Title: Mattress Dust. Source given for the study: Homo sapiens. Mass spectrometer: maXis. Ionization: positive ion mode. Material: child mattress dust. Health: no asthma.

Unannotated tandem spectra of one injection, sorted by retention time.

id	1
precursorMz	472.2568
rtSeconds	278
       m/z Intensität
---------------------
   144.073          3
   177.115          6
   251.082          3
   262.131          3
   406.212          3
   469.245          5
   469.745          7
   470.246          5
   472.255        100

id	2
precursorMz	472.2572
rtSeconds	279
       m/z Intensität
---------------------
   277.093          6
   469.253         11
   469.747          8
   470.241          8
   472.257        100

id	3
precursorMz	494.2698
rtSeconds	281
       m/z Intensität
---------------------
   133.086          3
   144.076          2
   166.092          3
   177.114          3
   221.143          2
   491.261          6
   491.759          4
   492.270          3
   494.269        100

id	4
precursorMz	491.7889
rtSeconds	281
       m/z Intensität
---------------------
   133.087        100
   166.095         30
   177.113         53
   240.110         30

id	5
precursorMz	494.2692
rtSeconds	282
       m/z Intensität
---------------------
   196.093          7
   491.260          7
   491.757          6
   494.270        100

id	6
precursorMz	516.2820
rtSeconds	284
       m/z Intensität
---------------------
   133.086          2
   144.076          3
   166.091          3
   177.114          2
   262.128          2
   513.266          2
   513.775          5
   516.282        100

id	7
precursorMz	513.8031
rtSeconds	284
       m/z Intensität
---------------------
   133.085        100
   144.078         60
   166.087         33
   177.112         74
   207.050         42
   262.124         31
   491.260         36

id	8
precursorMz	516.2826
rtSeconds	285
       m/z Intensität
---------------------
   144.073          8
   177.114          5
   513.279          8
   513.773          6
   516.282        100

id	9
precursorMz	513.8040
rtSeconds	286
       m/z Intensität
---------------------
   133.087         83
   177.117        100

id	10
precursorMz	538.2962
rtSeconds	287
       m/z Intensität
---------------------
   133.085          2
   144.076          2
   166.090          4
   177.113          2
   210.124          2
   535.291          2
   535.795          4
   536.293          3
   538.297        100

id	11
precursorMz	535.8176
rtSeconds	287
       m/z Intensität
---------------------
   133.084        100
   144.076         60
   166.089         79
   177.110         75
   221.135         58

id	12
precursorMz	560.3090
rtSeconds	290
       m/z Intensität
---------------------
   133.087          5
   166.091          3
   207.045          3
   557.314          4
   557.800          3
   560.309        100

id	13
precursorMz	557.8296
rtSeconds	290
       m/z Intensität
---------------------
   133.089        100
   166.091         94
   177.112         88

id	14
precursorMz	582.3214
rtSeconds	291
       m/z Intensität
---------------------
   133.084          2
   144.078          6
   166.088          2
   177.116          3
   210.119          2
   579.307          5
   579.813          4
   582.321        100

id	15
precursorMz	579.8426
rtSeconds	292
       m/z Intensität
---------------------
   133.086        100
   144.075         47
   166.089         57
   177.112         71
   188.098         63

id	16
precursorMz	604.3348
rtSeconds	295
       m/z Intensität
---------------------
   133.087          4
   144.077          3
   177.111          5
   604.335        100

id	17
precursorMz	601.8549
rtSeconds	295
       m/z Intensität
---------------------
   144.080         74
   166.089        100

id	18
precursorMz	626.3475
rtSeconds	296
       m/z Intensität
---------------------
   133.085          4
   144.077          4
   177.111          4
   623.341          4
   623.847          3
   624.344          4
   626.348        100

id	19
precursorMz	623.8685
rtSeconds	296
       m/z Intensität
---------------------
   133.087         80
   144.077        100
   166.091         58
   177.112         94
   188.105         73
   210.115         40

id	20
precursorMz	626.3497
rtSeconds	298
       m/z Intensität
---------------------
   133.085          3
   177.113          5
   626.348        100

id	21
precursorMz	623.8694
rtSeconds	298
       m/z Intensität
---------------------
   133.089        100
   144.077         46
   177.112         51

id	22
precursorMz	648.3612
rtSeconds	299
       m/z Intensität
---------------------
   133.084          4
   166.090          5
   177.114          3
   645.349          4
   646.356          3
   648.362        100

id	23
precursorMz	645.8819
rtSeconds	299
       m/z Intensität
---------------------
   133.087         89
   144.076        100
   188.105         64
   210.114         84

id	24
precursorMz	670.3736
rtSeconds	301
       m/z Intensität
---------------------
   133.085          6
   144.073          3
   667.363          4
   667.866          4
   668.367          3
   670.374        100

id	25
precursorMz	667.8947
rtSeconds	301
       m/z Intensität
---------------------
   133.086         64
   144.077        100
   166.089         55
   177.114         57
   188.101         80
   210.118         44
   331.171         45

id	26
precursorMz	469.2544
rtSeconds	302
       m/z Intensität
---------------------
   111.041         12
   120.047         15
   133.085         15
   144.079         15
   161.062         13
   163.027         14
   177.112         14
   196.085         14
   207.057         12
   233.070         32
   277.098         14
   365.152         12
   435.222         11
   467.246         37
   469.254        100

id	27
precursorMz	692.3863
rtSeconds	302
       m/z Intensität
---------------------
   133.086          6
   144.076          7
   166.091          4
   177.113          6
   689.386          4
   692.387        100

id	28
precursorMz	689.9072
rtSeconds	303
       m/z Intensität
---------------------
   133.088         52
   144.077         50
   166.090         57
   177.113        100
   188.104         51
   210.111         78

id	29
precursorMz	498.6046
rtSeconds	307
       m/z Intensität
---------------------
   133.085         48
   144.076         17
   148.037         18
   163.027         14
   177.114         30
   188.103         17
   189.047         14
   207.052         20
   214.920         14
   218.100         21
   233.069         25
   251.081         27
   277.093         15
   449.232         16
   496.596         64
   496.934         59
   498.604        100

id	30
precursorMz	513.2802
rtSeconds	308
       m/z Intensität
---------------------
   133.087         14
   144.078         13
   177.114         20
   188.100          7
   189.043         11
   210.119          8
   262.123          7
   331.172          6
   511.272         26
   511.608         50
   513.281        100

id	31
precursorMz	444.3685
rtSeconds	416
       m/z Intensität
---------------------
    95.084         14
    99.044         16
   109.104          8
   119.085          6
   121.101          4
   133.100          5
   135.119          3
   147.116          9
   151.152          3
   163.148          6
   165.167          5
   245.228         21
   263.236         12
   264.245          4
   307.262        100
   308.265         29
   309.265          6
   323.256          7
   325.274         20
   326.271          4
   399.162          6
   444.367         44

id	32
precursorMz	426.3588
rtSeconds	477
       m/z Intensität
---------------------
    95.085          5
   107.086          4
   109.101          8
   121.102          6
   151.151          3
   307.263        100
   308.267         21
   309.268          6
   426.357         28

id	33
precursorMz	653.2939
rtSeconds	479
       m/z Intensität
---------------------
   653.293        100

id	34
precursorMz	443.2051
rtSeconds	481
       m/z Intensität
---------------------
   142.938         20
   363.243          9
   419.176          6
   443.206        100

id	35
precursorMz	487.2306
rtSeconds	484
       m/z Intensität
---------------------
   142.939         10
   365.144         10
   367.281          6
   383.151          9
   401.165         11
   407.272          5
   419.178         20
   420.175          5
   437.188          5
   487.231        100

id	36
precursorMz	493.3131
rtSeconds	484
       m/z Intensität
---------------------
   156.075          5
   200.100          5
   383.163          7
   401.165          8
   402.167          4
   419.175         12
   438.184          6
   493.314        100

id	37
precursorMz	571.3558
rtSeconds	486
       m/z Intensität
---------------------
   144.080          5
   166.092          5
   569.343          5
   571.355        100

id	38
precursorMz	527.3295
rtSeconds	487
       m/z Intensität
---------------------
   133.087          7
   166.087          4
   289.166          4
   333.196          4
   375.196          4
   377.208          3
   401.251          3
   445.277          7
   446.287          3
   524.325          3
   524.821          4
   525.235          5
   527.329        100

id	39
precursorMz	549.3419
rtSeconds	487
       m/z Intensität
---------------------
   133.088          5
   333.192          6
   473.343          5
   546.834          4
   549.341        100

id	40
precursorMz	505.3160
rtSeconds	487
       m/z Intensität
---------------------
   133.087          5
   166.091          3
   177.114          3
   333.194          3
   429.318         19
   442.154          4
   502.302          4
   502.804          3
   505.316        100

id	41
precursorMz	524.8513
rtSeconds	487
       m/z Intensität
---------------------
   104.111         23
   133.085         51
   166.088         24
   177.115         34
   184.076        100
   221.140         29
   289.159         36
   339.294         24
   357.231         24
   377.215         31
   522.353         51
   523.329         24

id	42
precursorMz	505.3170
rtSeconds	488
       m/z Intensität
---------------------
   133.085          3
   144.079          3
   166.091          4
   177.109          3
   289.165          4
   375.197          3
   429.320         16
   435.212          3
   502.305          4
   503.354          3
   505.316        100

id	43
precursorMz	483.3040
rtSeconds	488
       m/z Intensität
---------------------
   133.085          7
   144.076          4
   289.161          4
   480.289          5
   480.803          6
   481.799          3
   483.304        100

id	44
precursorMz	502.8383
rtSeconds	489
       m/z Intensität
---------------------
   144.077         68
   188.100         41
   233.072         46
   333.189        100
   377.211         49
   407.335         34

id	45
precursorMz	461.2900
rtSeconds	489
       m/z Intensität
---------------------
   136.926          6
   144.076          5
   154.936          4
   177.113          4
   351.153          5
   377.219          6
   385.294          7
   387.167          6
   458.282          9
   458.783          5
   461.289        100

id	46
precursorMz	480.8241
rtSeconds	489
       m/z Intensität
---------------------
   133.084         56
   144.075         40
   166.088         44
   177.113         89
   289.164         56
   333.191        100
   377.219         39
   419.227         47
   479.298         50

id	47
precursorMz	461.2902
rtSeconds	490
       m/z Intensität
---------------------
   133.085          7
   136.921         10
   177.115          8
   289.157          6
   292.298          8
   333.188          7
   351.151          5
   369.163          4
   385.297         11
   436.285          5
   458.283          7
   458.778          6
   459.322          7
   461.290        100

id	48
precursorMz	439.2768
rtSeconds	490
       m/z Intensität
---------------------
   377.223         10
   439.275        100

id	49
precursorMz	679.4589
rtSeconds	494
       m/z Intensität
---------------------
   362.221          1
   679.459        100

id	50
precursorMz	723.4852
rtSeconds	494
       m/z Intensität
---------------------
   723.484        100
   723.950          2

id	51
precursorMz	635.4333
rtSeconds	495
       m/z Intensität
---------------------
   635.285          1
   635.434        100

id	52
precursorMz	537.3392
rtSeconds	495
       m/z Intensität
---------------------
   465.247          3
   537.337        100

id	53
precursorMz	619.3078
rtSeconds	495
       m/z Intensität
---------------------
   499.359          8
   500.360          3
   539.346          4
   617.359          3
   619.311        100

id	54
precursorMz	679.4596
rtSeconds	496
       m/z Intensität
---------------------
   677.373          3
   679.459        100

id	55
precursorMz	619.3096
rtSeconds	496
       m/z Intensität
---------------------
   499.360         11
   500.367          3
   617.356          4
   619.309        100

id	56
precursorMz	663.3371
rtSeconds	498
       m/z Intensität
---------------------
   543.384          3
   544.383          2
   663.336        100

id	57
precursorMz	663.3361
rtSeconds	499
       m/z Intensität
---------------------
   239.089          2
   543.384          5
   544.393          2
   663.337        100

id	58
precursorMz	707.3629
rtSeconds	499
       m/z Intensität
---------------------
   587.414          4
   607.426          2
   707.364        100

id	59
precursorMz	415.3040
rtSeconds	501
       m/z Intensität
---------------------
   132.101          4
   309.279          2
   415.304        100

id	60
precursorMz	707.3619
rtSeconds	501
       m/z Intensität
---------------------
   133.087          8
   707.363        100

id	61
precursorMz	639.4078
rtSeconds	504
       m/z Intensität
---------------------
   561.397          4
   639.407        100

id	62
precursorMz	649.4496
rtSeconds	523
       m/z Intensität
---------------------
   133.082          2
   649.449        100

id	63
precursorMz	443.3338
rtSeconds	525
       m/z Intensität
---------------------
   165.094          3
   323.292         12
   324.303          3
   383.185          4
   441.317          3
   443.333        100
